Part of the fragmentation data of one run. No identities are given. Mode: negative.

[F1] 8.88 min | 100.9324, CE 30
<peaks>
[99.925,6680]
[100.932,10000]
</peaks>

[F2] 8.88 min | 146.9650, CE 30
<peaks>
[137.188,10000]
</peaks>

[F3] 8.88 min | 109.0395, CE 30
<peaks>
[82.029,1666]
[86.142,1384]
[109.040,10000]
</peaks>

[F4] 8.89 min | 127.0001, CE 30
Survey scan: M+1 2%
<peaks>
[75.199,10000]
[75.596,9606]
[124.013,9737]
</peaks>

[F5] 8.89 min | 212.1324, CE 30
<peaks>
[92.049,2626]
[136.043,2054]
[141.000,2910]
[146.096,4168]
[148.112,10000]
[156.011,1858]
[212.136,705]
</peaks>

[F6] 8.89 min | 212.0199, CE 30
<peaks>
[92.049,3277]
[134.027,527]
[136.043,2252]
[141.000,2913]
[146.097,4340]
[148.112,10000]
[156.012,1948]
</peaks>

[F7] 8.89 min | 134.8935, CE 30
<peaks>
[99.925,233]
[128.114,54]
[134.894,10000]
</peaks>

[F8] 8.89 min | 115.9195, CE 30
<peaks>
[89.013,3035]
[99.925,2537]
[106.081,466]
[115.919,10000]
</peaks>

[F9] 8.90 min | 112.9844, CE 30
<peaks>
[90.631,8950]
[98.424,10000]
</peaks>

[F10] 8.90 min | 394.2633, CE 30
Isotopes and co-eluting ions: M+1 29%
<peaks>
[100.183,7378]
[103.040,4839]
[172.163,5957]
[182.645,6533]
[220.721,10000]
</peaks>

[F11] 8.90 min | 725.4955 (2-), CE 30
<peaks>
[78.958,348]
[152.995,1606]
[279.233,7988]
[280.236,620]
[281.249,10000]
[282.252,676]
[415.226,1351]
[417.241,885]
[593.371,382]
[725.495,363]
</peaks>

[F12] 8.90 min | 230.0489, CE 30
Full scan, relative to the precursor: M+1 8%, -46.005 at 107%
<peaks>
[148.504,4731]
[155.291,5889]
[184.043,7539]
[217.565,10000]
[217.587,9434]
</peaks>

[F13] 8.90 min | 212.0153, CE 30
<peaks>
[92.049,2844]
[136.043,1994]
[141.000,3125]
[146.097,4552]
[148.112,10000]
[156.011,1926]
</peaks>

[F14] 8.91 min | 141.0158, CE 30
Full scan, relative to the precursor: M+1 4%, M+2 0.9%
<peaks>
[98.664,10000]
[99.234,9229]
[106.550,9316]
</peaks>

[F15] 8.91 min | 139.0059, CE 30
<peaks>
[76.948,310]
[80.281,343]
[96.959,10000]
[104.545,441]
[112.330,363]
[139.006,3096]
</peaks>

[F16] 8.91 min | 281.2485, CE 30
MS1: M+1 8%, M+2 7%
<peaks>
[116.971,142]
[281.249,10000]
</peaks>

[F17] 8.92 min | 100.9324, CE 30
<peaks>
[99.925,6367]
[100.912,90]
[100.932,10000]
</peaks>

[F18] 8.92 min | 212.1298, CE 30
<peaks>
[92.049,2948]
[134.027,627]
[136.043,2329]
[141.000,3008]
[146.097,4789]
[148.112,10000]
[156.012,1933]
</peaks>

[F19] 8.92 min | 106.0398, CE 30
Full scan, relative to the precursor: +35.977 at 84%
<peaks>
[82.290,298]
[99.126,293]
[101.665,278]
[106.040,10000]
</peaks>

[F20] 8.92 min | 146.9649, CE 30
<peaks>
[74.358,9106]
[100.479,10000]
[114.329,8384]
[117.044,7676]
[123.423,9512]
</peaks>

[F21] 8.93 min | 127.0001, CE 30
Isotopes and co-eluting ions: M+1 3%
<peaks>
[124.276,10000]
</peaks>

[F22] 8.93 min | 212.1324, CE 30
<peaks>
[92.049,2944]
[136.043,1935]
[141.000,2898]
[146.097,4538]
[148.112,10000]
[156.012,2379]
</peaks>

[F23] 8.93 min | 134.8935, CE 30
<peaks>
[71.061,167]
[99.924,257]
[134.893,10000]
</peaks>

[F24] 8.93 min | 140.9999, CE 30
<peaks>
[77.233,9731]
[85.011,9429]
[130.290,10000]
</peaks>

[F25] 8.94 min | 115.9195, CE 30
<peaks>
[89.013,2316]
[99.925,2769]
[115.920,10000]
</peaks>

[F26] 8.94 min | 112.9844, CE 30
<peaks>
[70.390,10000]
[75.708,8755]
[86.063,9224]
</peaks>

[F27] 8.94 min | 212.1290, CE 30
<peaks>
[92.049,2711]
[136.043,2221]
[141.000,3058]
[146.097,4730]
[148.112,10000]
[156.011,1998]
</peaks>

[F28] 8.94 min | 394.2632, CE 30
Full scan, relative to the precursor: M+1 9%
<peaks>
[77.550,6616]
[91.236,8472]
[92.932,7676]
[104.201,7280]
[194.533,7651]
[201.688,6948]
[220.728,10000]
</peaks>

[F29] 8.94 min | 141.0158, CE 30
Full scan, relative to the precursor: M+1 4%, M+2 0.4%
<peaks>
[71.735,9175]
[95.970,10000]
[101.524,8945]
</peaks>

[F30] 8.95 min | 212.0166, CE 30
<peaks>
[92.049,2852]
[134.027,513]
[136.043,2124]
[141.001,3153]
[146.096,4374]
[148.112,10000]
[156.011,2140]
</peaks>

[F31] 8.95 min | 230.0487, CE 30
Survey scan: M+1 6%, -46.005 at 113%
<peaks>
[89.800,5049]
[100.016,5601]
[104.273,5190]
[108.573,5557]
[128.769,6323]
[141.450,6060]
[142.783,5840]
[159.167,5649]
[217.584,10000]
</peaks>

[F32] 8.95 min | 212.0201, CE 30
<peaks>
[92.049,2640]
[136.043,1898]
[141.001,3157]
[146.096,4576]
[148.112,10000]
[156.012,2172]
</peaks>

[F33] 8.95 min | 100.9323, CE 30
<peaks>
[99.925,5811]
[100.932,10000]
</peaks>

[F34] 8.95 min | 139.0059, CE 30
<peaks>
[72.513,457]
[96.959,10000]
[139.006,3257]
</peaks>

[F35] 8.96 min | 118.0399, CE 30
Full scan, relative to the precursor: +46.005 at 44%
<peaks>
[80.018,1041]
[91.029,5849]
[100.925,5196]
[118.039,10000]
</peaks>

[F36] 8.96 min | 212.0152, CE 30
<peaks>
[92.049,2781]
[136.043,2426]
[141.000,2826]
[146.097,4107]
[148.112,10000]
[156.011,2120]
</peaks>

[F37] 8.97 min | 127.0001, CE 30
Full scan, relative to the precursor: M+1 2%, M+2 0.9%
<peaks>
[100.207,9594]
[103.229,10000]
</peaks>

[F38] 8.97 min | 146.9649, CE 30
<peaks>
[118.558,9248]
[120.018,10000]
[124.251,9567]
[136.238,9372]
</peaks>

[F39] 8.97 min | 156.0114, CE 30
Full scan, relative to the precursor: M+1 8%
<peaks>
[78.972,137]
[79.980,153]
[92.049,3994]
[114.149,98]
[129.044,200]
[144.983,118]
[156.011,10000]
</peaks>

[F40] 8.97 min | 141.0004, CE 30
<peaks>
[71.949,7788]
[76.072,7666]
[85.969,7900]
[119.041,10000]
[119.118,8901]
[120.137,8125]
</peaks>

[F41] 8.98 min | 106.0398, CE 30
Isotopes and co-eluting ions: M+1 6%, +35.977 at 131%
<peaks>
[87.183,278]
[90.008,344]
[91.298,316]
[106.040,10000]
</peaks>

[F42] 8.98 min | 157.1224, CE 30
<peaks>
[75.007,369]
[98.938,3320]
[113.925,10000]
[114.933,361]
[130.040,270]
[157.122,2822]
</peaks>

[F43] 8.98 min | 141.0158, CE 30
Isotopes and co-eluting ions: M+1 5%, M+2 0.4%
<peaks>
[75.940,3389]
[96.048,4556]
[115.920,5015]
[141.019,10000]
</peaks>

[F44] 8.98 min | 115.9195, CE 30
<peaks>
[89.013,2058]
[99.925,2925]
[115.919,10000]
</peaks>

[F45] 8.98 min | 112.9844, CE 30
<peaks>
[82.811,8979]
[86.460,9604]
[101.009,9375]
[102.632,10000]
</peaks>

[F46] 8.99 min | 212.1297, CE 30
<peaks>
[92.049,3066]
[136.043,2456]
[141.000,3096]
[146.096,4624]
[148.112,10000]
[156.012,1944]
</peaks>

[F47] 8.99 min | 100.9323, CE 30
<peaks>
[75.044,59]
[90.937,56]
[94.080,60]
[100.932,10000]
</peaks>

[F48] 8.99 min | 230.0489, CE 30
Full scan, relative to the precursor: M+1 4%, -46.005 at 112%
<peaks>
[93.018,7275]
[172.860,5664]
[184.042,10000]
[203.973,7192]
</peaks>

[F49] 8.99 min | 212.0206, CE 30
<peaks>
[92.049,2686]
[134.027,571]
[136.043,2249]
[141.000,2640]
[146.096,4600]
[148.112,10000]
[156.011,2167]
</peaks>

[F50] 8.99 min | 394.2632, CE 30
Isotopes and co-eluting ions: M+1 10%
<peaks>
[79.903,8062]
[86.078,8682]
[135.896,9331]
[139.851,8535]
[232.109,10000]
[274.165,8901]
[277.857,8809]
[333.397,9453]
</peaks>

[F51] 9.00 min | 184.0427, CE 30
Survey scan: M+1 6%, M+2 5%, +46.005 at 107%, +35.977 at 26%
<peaks>
[76.969,521]
[89.875,55]
[94.980,148]
[157.051,101]
[166.032,1124]
[182.027,127]
[184.043,10000]
</peaks>

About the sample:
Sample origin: Homo sapiens
Instrument: Thermo Q Exactive HF hybrid Orbitrap
This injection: material: iPSC-derived cardiomyocytes; method: reversed phase C18, negative mode; mass range: lowmz; time: 6 days; treatment: fatty acid supplementation; genotype: HADHA mutant
Study: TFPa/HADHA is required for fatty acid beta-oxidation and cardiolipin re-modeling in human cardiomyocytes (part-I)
